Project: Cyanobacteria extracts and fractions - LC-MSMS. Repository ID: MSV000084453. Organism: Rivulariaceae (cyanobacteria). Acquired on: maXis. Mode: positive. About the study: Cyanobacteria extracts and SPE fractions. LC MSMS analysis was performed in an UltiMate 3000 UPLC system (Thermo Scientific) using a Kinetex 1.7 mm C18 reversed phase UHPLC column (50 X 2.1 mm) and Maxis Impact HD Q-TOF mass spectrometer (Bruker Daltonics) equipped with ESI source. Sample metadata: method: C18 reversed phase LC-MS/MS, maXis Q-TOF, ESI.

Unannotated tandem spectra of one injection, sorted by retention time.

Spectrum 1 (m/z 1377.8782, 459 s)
1377.878 100
1375.886 9
157.025 4
223.148 4
1374.883 3
119.057 3
185.022 3
387.249 2
219.153 2
143.046 2

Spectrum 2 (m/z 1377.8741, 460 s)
1377.876 100
1375.872 3
223.152 2
263.182 2
267.221 1
185.021 1
373.263 1
619.419 1
199.041 1
335.251 1

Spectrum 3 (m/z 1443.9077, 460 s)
1443.904 100
163.086 8
1441.929 8
157.025 6
1378.863 6
1440.897 5
183.116 4
223.163 4
249.084 4
391.276 4

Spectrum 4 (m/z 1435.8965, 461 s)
1435.898 100
1433.884 7
1432.896 5
249.078 3
1431.912 2
223.153 2
185.025 2
96.998 2
1377.868 2
181.100 2

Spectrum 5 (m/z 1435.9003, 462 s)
1435.901 100
1433.883 5
1432.882 2
157.023 2
1431.883 1
185.024 1
223.153 1
96.995 1
183.116 1
249.166 1

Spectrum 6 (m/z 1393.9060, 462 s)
1393.906 100
1391.894 10
1390.888 2
249.169 2
1389.881 1
709.456 1
413.295 1
157.022 1
185.023 1
287.183 1

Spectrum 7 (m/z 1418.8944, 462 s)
1418.896 100
1416.888 28
1415.877 19
185.023 5
96.997 5
161.074 5
157.024 5
569.381 5
365.220 5
223.150 4

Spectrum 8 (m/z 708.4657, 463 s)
708.464 100
705.512 3
133.064 3
201.144 2
144.049 2
89.026 2
419.210 2
263.176 2

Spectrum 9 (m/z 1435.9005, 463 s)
1435.901 100
1433.889 3
223.152 2
161.060 1
263.189 1
185.023 1
1432.888 1
1431.869 1
183.114 1
201.141 1

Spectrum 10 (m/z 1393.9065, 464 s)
1393.904 100
1391.887 8
157.026 4
223.153 3
263.187 3
1389.879 2
1390.898 2
273.193 2
81.000 2
327.180 2

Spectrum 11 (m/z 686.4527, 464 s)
686.451 100
359.175 4
347.215 3
142.915 2
489.769 2
284.802 2
83.050 2
177.089 2
684.463 2
129.029 2

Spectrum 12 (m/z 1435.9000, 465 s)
1435.898 100
1433.856 3
1432.879 2
1433.934 2
157.024 2
223.150 2
1431.845 2
185.026 1
249.169 1
263.189 1

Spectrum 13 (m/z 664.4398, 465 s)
664.438 100
335.209 17
622.029 5
336.214 3
661.478 2
210.098 2
361.232 2
189.084 1
185.870 1
624.050 1

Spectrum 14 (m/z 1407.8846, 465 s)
1407.883 100
1404.893 8
157.024 7
1405.911 7
185.026 5
183.116 5
263.188 5
249.170 5
1403.875 4
299.195 3

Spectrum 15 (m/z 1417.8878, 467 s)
1417.888 100
1415.879 8
1414.879 1
185.020 1
1413.912 1

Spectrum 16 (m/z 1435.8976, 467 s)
1435.898 100
1433.893 4
1433.855 4
1432.876 3
139.049 2
96.998 2
627.415 2
205.136 2
645.419 2
157.024 2

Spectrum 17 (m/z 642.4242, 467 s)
642.424 100
639.416 4
166.066 3
502.493 2
343.215 2
640.914 2
247.119 2
500.481 2
305.199 1
520.524 1

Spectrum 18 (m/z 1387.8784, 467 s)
1387.875 100
223.147 4
121.072 3
249.172 3
205.140 3
211.086 3
187.095 3
157.025 3
684.336 3
159.062 3

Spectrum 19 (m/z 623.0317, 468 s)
623.033 100
540.004 89
477.985 31
558.015 25
455.982 19
475.989 19
620.413 18
393.963 17
620.913 16
415.967 12

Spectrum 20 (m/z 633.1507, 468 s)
633.150 100
357.058 6
358.060 2
355.064 2
286.992 2
356.065 2
373.092 2
225.024 2
598.403 2
285.998 2

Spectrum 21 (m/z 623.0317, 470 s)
623.032 100
540.003 80
477.985 33
558.014 28
393.963 20
455.982 19
475.990 18
413.970 13
415.966 10
541.009 10

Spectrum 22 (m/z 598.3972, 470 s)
598.395 100
596.166 4
284.797 3
596.606 3
200.933 2
595.413 2
595.313 2
358.055 2
106.937 2
596.432 2

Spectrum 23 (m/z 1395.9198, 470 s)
1395.924 100
1393.904 35
1392.889 22
1391.874 11
223.153 6
101.028 4
96.998 4
123.051 3
185.024 3
116.988 3

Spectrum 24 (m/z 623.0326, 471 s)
623.032 100
540.004 90
477.985 32
558.014 28
393.963 19
475.990 17
455.981 17
413.971 13
541.006 13
415.966 10

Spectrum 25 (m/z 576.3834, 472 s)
576.384 100
573.452 5
574.438 2
539.283 2
89.027 2
461.241 2
200.937 2
573.399 2

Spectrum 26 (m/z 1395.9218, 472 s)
1395.923 100
1393.907 79
1392.899 26
1391.888 10
223.154 7
709.456 6
157.025 5
205.138 4
91.020 4
451.291 4

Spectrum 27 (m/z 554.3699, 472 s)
554.370 100
552.643 2
551.630 2
210.092 2
226.934 2
301.051 1
244.829 1
289.149 1
240.097 1
346.777 1

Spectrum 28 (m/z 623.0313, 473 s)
623.032 100
540.004 81
477.985 30
558.015 24
475.990 20
393.963 18
455.983 15
413.970 12
415.967 11
541.006 10

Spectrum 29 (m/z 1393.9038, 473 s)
1393.905 100
1391.889 8
1389.916 2
263.186 2
1390.889 2
709.466 2
183.121 1
223.148 1
405.277 1
161.108 1

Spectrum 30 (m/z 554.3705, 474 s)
554.368 100
184.866 13
551.641 10
80.914 9
355.061 9
551.401 7
223.043 5
123.091 5
552.402 5
552.252 4

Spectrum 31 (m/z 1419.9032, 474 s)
1419.903 100
1417.898 26
223.154 7
1415.869 5
299.209 5
1416.919 4
321.226 4
1304.880 4
283.209 3
124.055 3

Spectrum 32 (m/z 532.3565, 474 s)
532.357 100
158.939 5
262.238 2
530.428 2
184.865 2
530.375 2
227.103 2
333.238 2
329.231 2

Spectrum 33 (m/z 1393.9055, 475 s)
1393.905 100
1391.895 3
709.459 1
223.149 1
157.024 1

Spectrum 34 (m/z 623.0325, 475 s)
623.031 100
540.004 76
558.016 26
477.985 25
475.989 18
393.962 17
455.983 13
415.966 10
413.968 10
541.005 10

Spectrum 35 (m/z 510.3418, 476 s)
510.342 100
283.248 7
182.873 6
508.585 4
256.250 4
448.375 4
224.859 3
184.867 3

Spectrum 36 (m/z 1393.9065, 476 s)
1393.906 100
1391.890 1
675.412 1

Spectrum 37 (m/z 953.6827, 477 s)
953.680 100
951.623 4
229.141 2

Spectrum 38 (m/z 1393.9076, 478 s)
1393.908 100
709.452 1
1391.893 1
1111.682 1
675.402 1
707.438 1

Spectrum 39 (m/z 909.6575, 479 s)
909.655 100
907.649 3
96.999 2
193.100 2
215.144 2

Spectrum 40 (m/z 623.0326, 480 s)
623.032 100
540.004 82
477.985 32
558.014 26
475.989 19
393.963 19
455.983 14
413.971 13
415.967 11
331.942 10

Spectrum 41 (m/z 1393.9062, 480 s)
1393.903 100
1390.896 12
1391.889 8
1389.891 8
1111.684 1
155.083 1
645.440 1
249.079 1
413.252 1
675.412 1

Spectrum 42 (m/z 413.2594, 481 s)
413.259 100
301.129 53
188.994 39
302.132 8
170.981 7
189.998 4
149.105 3
78.983 3
184.868 3
345.178 2

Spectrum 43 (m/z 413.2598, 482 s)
413.260 100
301.128 62
188.994 19
302.132 7
170.983 7

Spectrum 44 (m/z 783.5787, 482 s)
393.290 100
413.260 55
394.293 25
414.262 14
184.051 13
301.128 5

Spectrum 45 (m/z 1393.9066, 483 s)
1393.906 100
1390.894 16
1389.892 9
1391.900 7
1111.679 1

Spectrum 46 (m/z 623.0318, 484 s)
623.032 100
540.004 81
477.984 27
558.014 24
475.990 14
393.962 14
455.981 14
541.007 11
415.965 10
413.969 8

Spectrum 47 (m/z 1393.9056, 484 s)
1393.906 100
1390.895 12
1389.895 8
1391.895 6
223.154 1
1109.682 1
709.456 1
157.024 1
143.059 1
1112.675 1

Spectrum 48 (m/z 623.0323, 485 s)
623.032 100
540.004 86
477.986 34
558.013 28
475.989 18
455.982 16
393.962 16
415.965 11
413.969 10
541.006 10

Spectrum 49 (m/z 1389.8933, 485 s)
1389.898 100
223.155 10
1387.843 8
171.099 6
151.051 6
650.217 6
163.091 5
425.209 5

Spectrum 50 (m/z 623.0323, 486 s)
623.032 100
540.004 88
477.986 30
558.015 28
393.963 23
475.989 21
455.983 18
413.971 14
415.966 13
331.943 12

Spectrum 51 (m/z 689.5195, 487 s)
361.224 100
689.521 91
362.230 21
343.211 6

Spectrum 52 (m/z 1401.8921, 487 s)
1401.895 100
1397.930 14
1398.906 10
223.152 6
341.189 4
1399.952 4
165.031 3
863.528 3

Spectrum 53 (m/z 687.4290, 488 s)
361.226 100
362.230 15
235.114 10
685.494 7
349.227 5
284.798 5

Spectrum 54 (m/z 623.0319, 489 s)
623.032 100
540.004 85
477.985 35
558.016 29
475.990 18
455.983 18
393.963 18
413.970 12
331.944 11
415.965 10

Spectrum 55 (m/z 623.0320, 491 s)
623.032 100
540.004 75
477.985 28
558.016 23
475.990 17
393.963 16
455.983 14
415.967 11
331.943 11
413.971 9

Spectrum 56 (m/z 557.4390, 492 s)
557.439 100
184.868 5
555.419 3
284.801 3
284.995 3
299.046 2
223.054 2
300.167 2
107.935 2
151.050 2

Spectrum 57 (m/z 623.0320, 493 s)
623.032 100
540.004 79
477.985 35
558.015 28
475.991 19
393.964 19
455.984 15
541.009 12
413.971 10
331.944 9

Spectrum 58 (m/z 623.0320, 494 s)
623.033 100
540.004 95
477.985 35
558.015 26
475.990 22
393.964 20
455.982 17
413.970 15
331.943 12
415.967 12

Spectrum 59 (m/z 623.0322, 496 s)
623.032 100
540.004 89
477.985 37
558.015 33
393.963 18
475.992 17
455.983 16
331.941 12
415.966 11
413.971 11

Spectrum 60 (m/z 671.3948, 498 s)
345.195 100
346.199 19
221.098 12
184.868 9
335.207 7
303.146 7
327.182 7
669.482 7
669.334 6
342.772 6

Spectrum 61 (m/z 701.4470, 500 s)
361.227 100
355.063 29
362.231 27
223.045 16
299.051 16
359.021 12
356.062 11
429.082 11
284.994 10
371.094 9

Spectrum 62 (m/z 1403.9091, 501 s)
1403.909 100
249.173 2
319.256 1
917.448 1
1401.578 1
623.407 1
734.591 1

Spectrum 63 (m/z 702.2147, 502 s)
361.226 100
355.058 65
359.022 40
299.050 35
223.046 32
362.228 24
284.995 23
371.091 21
429.079 20
356.060 19

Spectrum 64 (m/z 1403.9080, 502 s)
1403.910 100
1402.911 22

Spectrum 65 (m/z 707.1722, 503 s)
707.172 100
357.056 15
705.538 9
223.045 8
284.798 6
704.524 6
184.868 5
441.228 5
299.043 5
358.061 4

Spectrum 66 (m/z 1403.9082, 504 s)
1403.911 100
1402.912 25

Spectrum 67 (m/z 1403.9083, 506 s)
1403.906 100
1401.906 5
157.023 2
223.150 2
348.968 1
365.090 1

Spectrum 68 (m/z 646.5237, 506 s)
311.211 100
293.199 37
310.225 35
346.247 20
328.240 19
312.216 18
628.520 17
275.189 15
319.213 14
292.214 14

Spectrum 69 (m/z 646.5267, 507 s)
311.210 100
310.225 47
328.238 36
293.196 28
300.275 27
292.212 25
628.515 24
346.245 22
312.216 21
197.169 21

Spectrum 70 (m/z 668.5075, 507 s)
668.510 100
622.034 4
650.489 3
184.867 2
284.800 1
651.498 1
665.441 1
226.932 1
353.223 1
429.080 1

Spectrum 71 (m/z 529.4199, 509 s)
529.419 100
469.397 37
527.427 26
470.396 11
184.867 10
413.336 6
64.941 4
527.368 4
185.870 4
158.939 4

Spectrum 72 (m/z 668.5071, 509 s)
668.508 100
622.025 25
184.867 16
284.800 10
359.023 9
666.493 8
665.501 7
505.338 6
446.712 6
665.430 6

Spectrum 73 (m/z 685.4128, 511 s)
345.193 100
284.797 17
346.197 16
357.197 12
355.059 8
239.076 7
216.906 7
235.112 7
261.132 7
683.532 6

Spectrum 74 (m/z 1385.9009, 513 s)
1385.900 100
101.029 2
223.150 2
121.072 2

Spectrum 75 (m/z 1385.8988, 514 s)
1385.901 100
237.067 2
810.558 2
405.299 2
1051.629 2

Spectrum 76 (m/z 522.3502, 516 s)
190.877 100
184.866 84
520.427 80
519.368 76
149.019 60
519.260 59
121.075 57
167.034 55
520.264 53
90.943 52

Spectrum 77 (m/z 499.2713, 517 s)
499.271 100
497.381 19
184.868 7
90.943 3
243.004 3
158.938 3
265.090 3
252.855 3
284.801 3
93.035 3

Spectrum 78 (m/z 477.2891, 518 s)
253.028 100
309.094 59
365.155 39
254.028 17
271.039 11
310.098 11
184.870 10
366.173 9
147.093 7
475.360 6

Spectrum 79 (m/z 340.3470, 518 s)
340.347 100
296.318 12
97.070 8
102.059 8
109.072 7
119.055 6
88.045 5
184.868 5

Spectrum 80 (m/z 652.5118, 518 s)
652.514 100
649.459 12
650.507 7
284.807 5
184.869 5
634.508 5
282.264 4
617.469 4
650.454 4
247.156 4

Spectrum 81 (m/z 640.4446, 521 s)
640.446 100
637.516 9
637.469 9
638.512 6
200.937 6
638.461 6
262.240 6
319.214 5
284.803 5
518.494 5

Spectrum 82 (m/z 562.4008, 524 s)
517.341 100
265.047 85
391.197 43
559.517 37
392.202 20
310.301 20
184.867 19
518.340 18
559.456 15
560.518 15

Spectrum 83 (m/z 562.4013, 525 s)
517.341 100
391.197 62
265.047 41
518.342 25
559.515 23
282.266 16
392.198 14
560.512 10
519.351 10
327.331 9

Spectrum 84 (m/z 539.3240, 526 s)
539.324 100
282.267 31
256.250 11
281.281 8
311.282 8
499.264 8
283.261 7
365.163 7
299.292 5
537.260 5

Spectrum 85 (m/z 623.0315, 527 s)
623.031 100
540.004 83
477.985 32
558.015 27
393.962 19
455.984 17
475.988 15
415.967 12
331.943 11
413.969 10

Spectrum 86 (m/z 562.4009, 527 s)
517.339 100
391.197 77
265.048 56
518.347 40
392.203 18
559.513 16
266.052 13
519.348 12
560.519 6
310.298 6

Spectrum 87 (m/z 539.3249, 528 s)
539.324 100
282.264 12
499.272 5
256.248 4
299.294 4
311.283 4
500.271 4
284.801 3
283.268 3
184.868 3

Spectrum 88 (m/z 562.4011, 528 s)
517.342 100
391.196 77
265.048 56
518.345 40
392.198 23
266.051 10
519.350 7
559.518 6

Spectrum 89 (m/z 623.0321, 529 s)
623.032 100
540.004 81
558.016 27
477.986 27
393.964 19
455.982 16
475.988 15
415.964 12
413.970 11
331.942 10

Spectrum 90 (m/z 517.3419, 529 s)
265.047 100
391.195 56
517.341 34
266.051 15
392.198 11

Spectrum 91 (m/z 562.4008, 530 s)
517.341 100
391.195 85
265.048 72
518.346 38
392.199 20
519.351 9
266.051 8
559.518 5

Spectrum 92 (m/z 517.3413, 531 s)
265.048 100
391.194 57
517.342 31
392.200 14
266.050 13

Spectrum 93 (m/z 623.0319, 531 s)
623.032 100
540.004 85
477.986 28
558.014 27
393.963 19
475.989 18
455.981 16
415.965 11
541.006 9
413.969 9

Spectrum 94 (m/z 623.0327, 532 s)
623.031 100
540.004 83
477.986 31
558.016 24
393.963 17
475.991 15
455.982 12
415.968 11
413.970 10
541.003 9

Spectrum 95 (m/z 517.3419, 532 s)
265.048 100
391.195 66
517.340 43
266.050 18
392.199 17
515.441 5
85.066 5
515.397 4

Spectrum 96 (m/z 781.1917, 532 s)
781.187 100
264.254 30
164.896 27
262.870 11
142.912 10
355.061 10
357.058 9
265.256 9
300.051 8
778.442 8

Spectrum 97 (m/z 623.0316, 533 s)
623.032 100
540.004 79
558.016 27
477.985 24
393.963 19
475.990 17
455.982 15
415.967 11
541.007 9
331.941 9

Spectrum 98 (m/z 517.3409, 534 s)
265.047 100
391.195 43
517.339 23
515.442 12
392.200 11
515.351 11
266.052 7
184.867 7

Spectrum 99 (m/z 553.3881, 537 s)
313.169 100
550.629 55
553.389 54
551.631 37
314.173 36
184.867 17
263.182 16
284.800 10
123.089 8
272.220 7

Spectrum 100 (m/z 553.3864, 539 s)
550.626 100
551.635 40
313.172 31
184.867 20
284.796 15
282.267 14
551.420 13
80.912 12
223.042 11
207.011 9

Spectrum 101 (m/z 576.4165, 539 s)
531.357 100
265.048 49
391.196 35
405.213 32
532.359 30
573.488 23
392.196 13
533.360 13
574.499 7
517.338 7

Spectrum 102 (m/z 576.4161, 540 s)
531.357 100
265.048 73
391.196 42
532.362 35
405.215 30
406.211 20
573.499 14
573.435 13
392.199 11
533.358 10

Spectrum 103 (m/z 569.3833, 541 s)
569.386 100
284.802 7
184.867 5
158.940 4
283.271 3
282.269 3
310.305 3
311.291 3
237.097 2
567.330 2

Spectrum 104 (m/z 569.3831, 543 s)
569.383 100
401.190 2
310.323 1
237.098 1
283.258 1
567.576 1
282.266 1
567.339 1
329.165 1
300.292 1

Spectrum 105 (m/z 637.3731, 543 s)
569.382 100
570.384 31
327.327 11
310.297 8
634.502 5
571.387 4
593.589 4

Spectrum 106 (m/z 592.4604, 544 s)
310.299 100
327.328 29
531.358 29
309.316 25
405.213 17
532.354 12
311.298 12
590.406 9
90.943 8
589.555 7

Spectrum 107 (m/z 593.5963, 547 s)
310.299 100
311.303 33
327.326 29
309.315 23
338.329 9
296.248 6
593.603 6
184.871 6
190.879 4

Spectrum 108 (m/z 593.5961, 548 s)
310.298 100
327.325 40
311.301 24
309.313 15
282.267 5
328.332 4
338.340 4
312.302 4

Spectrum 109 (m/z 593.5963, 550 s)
310.299 100
327.326 33
311.304 24
309.312 16
328.328 8

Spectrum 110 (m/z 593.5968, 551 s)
310.299 100
311.302 29
327.325 23
309.313 15
328.330 10
593.596 6

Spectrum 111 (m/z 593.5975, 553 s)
310.299 100
327.325 21
309.315 20
311.303 17
593.597 9
328.327 5

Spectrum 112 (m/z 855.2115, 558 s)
855.211 100
355.060 32
356.063 25
357.059 25
359.020 10
284.998 10
223.047 9
360.018 9
299.049 9
371.092 8

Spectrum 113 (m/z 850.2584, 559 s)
355.060 100
371.093 44
299.048 30
356.061 28
357.058 24
429.082 22
359.020 22
284.997 19
223.045 18
372.096 15

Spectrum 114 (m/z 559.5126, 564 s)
559.515 100
557.489 32
90.942 14
226.930 14
158.943 12
499.365 10
91.946 7
500.041 6
557.381 6

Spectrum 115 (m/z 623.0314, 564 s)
623.032 100
540.003 76
477.983 31
558.012 27
455.981 18
475.991 16
393.963 16
415.964 12
541.008 11
331.944 10

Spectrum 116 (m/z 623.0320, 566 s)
623.033 100
540.004 96
477.984 39
558.017 32
393.966 23
475.992 22
455.981 18
413.972 12
331.941 11
541.004 11

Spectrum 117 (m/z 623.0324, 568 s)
623.032 100
540.004 77
477.986 29
558.015 22
475.988 17
455.980 15
415.966 13
413.969 12
331.946 10
621.450 10

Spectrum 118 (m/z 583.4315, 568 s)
583.435 100
327.182 28
282.265 23
299.294 17
281.280 15
581.288 11
109.072 11
284.805 11
283.265 10
328.181 8
